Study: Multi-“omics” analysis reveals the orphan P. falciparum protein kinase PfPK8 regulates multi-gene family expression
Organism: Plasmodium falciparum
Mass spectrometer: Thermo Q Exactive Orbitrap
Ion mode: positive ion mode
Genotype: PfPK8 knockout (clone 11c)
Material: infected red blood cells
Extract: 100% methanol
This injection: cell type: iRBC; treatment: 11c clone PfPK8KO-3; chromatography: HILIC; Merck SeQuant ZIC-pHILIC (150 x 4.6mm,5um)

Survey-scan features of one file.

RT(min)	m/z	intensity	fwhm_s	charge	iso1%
7.70	260.149	1.8e5	17	-	-
7.70	177.055	1.8e5	16	-	-
7.70	157.086	1.6e5	11	-	-
7.70	392.228	1.6e5	7	-	-
7.70	184.075	1.6e5	8	-	-
7.70	170.154	1.6e5	12	-	-
7.70	661.518	1.6e5	8	-	-
7.70	175.892	1.5e5	6	-	-
7.70	184.066	1.4e5	12	-	-
7.70	313.176	1.3e5	15	-	-
7.70	745.619	1.2e5	10	-	-
7.72	759.637	7.9e5	14	1	30
7.72	312.217	4.0e5	8	-	-
7.72	129.102	3.2e5	9	-	-
7.72	234.134	3.2e5	19	-	-
7.72	155.107	3.1e5	7	-	-
7.72	201.160	2.4e5	7	-	-
7.72	256.176	2.3e5	9	-	-
7.72	201.112	2.2e5	6	-	-
7.72	212.149	2.2e5	6	-	-
7.72	175.097	2.1e5	7	-	-
7.72	173.117	1.8e5	8	-	-
7.72	831.694	1.7e5	4	-	-
7.72	376.233	1.6e5	10	-	-
7.72	109.101	1.6e5	6	-	-
7.72	153.091	1.6e5	6	-	-
7.72	97.065	1.3e5	10	-	-
7.72	213.112	1.2e5	13	-	-
7.72	173.128	1.2e5	6	-	-
7.72	306.155	1.1e5	6	-	-
7.73	195.123	8.2e5	10	-	-
7.73	717.590	7.6e5	10	-	-
7.73	218.139	6.3e5	7	-	-
7.73	226.144	4.2e5	7	-	-
7.73	221.175	3.0e5	4	-	-
7.73	183.102	2.8e5	11	-	-
7.73	313.321	2.3e5	4	-	-
7.73	202.217	2.0e5	5	-	-
7.73	115.087	2.0e5	6	-	-
7.73	143.118	2.0e5	3	-	-
7.73	862.623	1.9e5	7	-	-
7.73	156.175	1.3e5	4	-	-
7.73	758.626	1.1e5	12	-	-
7.75	195.149	1.1e6	7	2	25
7.75	428.373	6.6e5	6	-	-
7.75	389.291	5.6e5	3	-	-
7.75	189.113	5.1e5	10	-	-
7.75	213.160	4.4e5	12	-	-
7.75	151.032	4.0e5	9	-	-
7.75	230.175	3.3e5	9	-	-
7.75	239.149	2.5e5	12	-	-
7.75	274.165	2.4e5	19	-	-
7.75	207.124	1.9e5	13	-	-
7.76	667.511	9.6e5	4	-	-
7.76	439.327	9.2e5	6	-	-
7.76	138.091	8.9e5	7	-	-
7.76	526.314	6.6e5	6	-	-
7.76	202.144	5.8e5	7	-	-
7.76	555.411	5.5e5	5	-	-
7.76	369.237	4.9e5	7	-	-
7.76	244.191	4.7e5	6	-	-
7.76	315.228	4.5e5	9	-	-
7.76	583.324	4.4e5	7	-	-
7.76	355.222	2.2e5	7	-	-
7.78	422.409	8.1e5	4	-	-
7.78	330.337	7.6e5	7	-	-
7.78	473.334	6.2e5	7	-	-
7.78	241.155	1.7e5	14	-	-
7.80	113.334	1.1e6	6	-	-
7.80	677.495	9.3e5	4	-	-
7.80	482.360	9.1e5	7	-	-
7.80	695.506	8.1e5	7	-	-
7.80	396.395	7.9e5	5	-	-
7.80	456.305	6.9e5	5	-	-
7.80	137.344	3.1e5	4	-	-
7.80	354.238	2.8e5	8	-	-
7.80	100.109	2.5e5	7	-	-
7.80	170.127	2.5e5	4	-	-
7.80	461.341	2.3e5	7	-	-
7.81	270.315	1.0e6	5	-	-
7.81	334.259	9.9e5	6	-	-
7.81	508.375	9.8e5	9	-	-
7.81	169.876	8.3e5	5	-	-
7.81	134.081	8.0e5	4	-	-
7.81	475.325	7.8e5	5	-	-
7.81	393.223	7.3e5	4	-	-
7.81	520.339	7.3e5	6	-	-
7.81	500.271	7.2e5	4	-	-
7.81	457.338	7.1e5	6	-	-
7.81	510.392	6.8e5	7	-	-
7.81	357.238	6.1e5	6	-	-
7.81	257.150	5.9e5	6	-	-
7.81	324.228	4.5e5	6	-	-
7.81	215.129	3.7e5	6	-	-
7.81	100.112	3.5e5	8	-	-
7.81	273.181	3.4e5	7	-	-
7.81	343.222	3.2e5	6	-	-
7.81	284.295	3.1e5	5	-	-
7.83	442.267	9.6e5	7	-	-
7.83	360.362	9.0e5	5	-	-
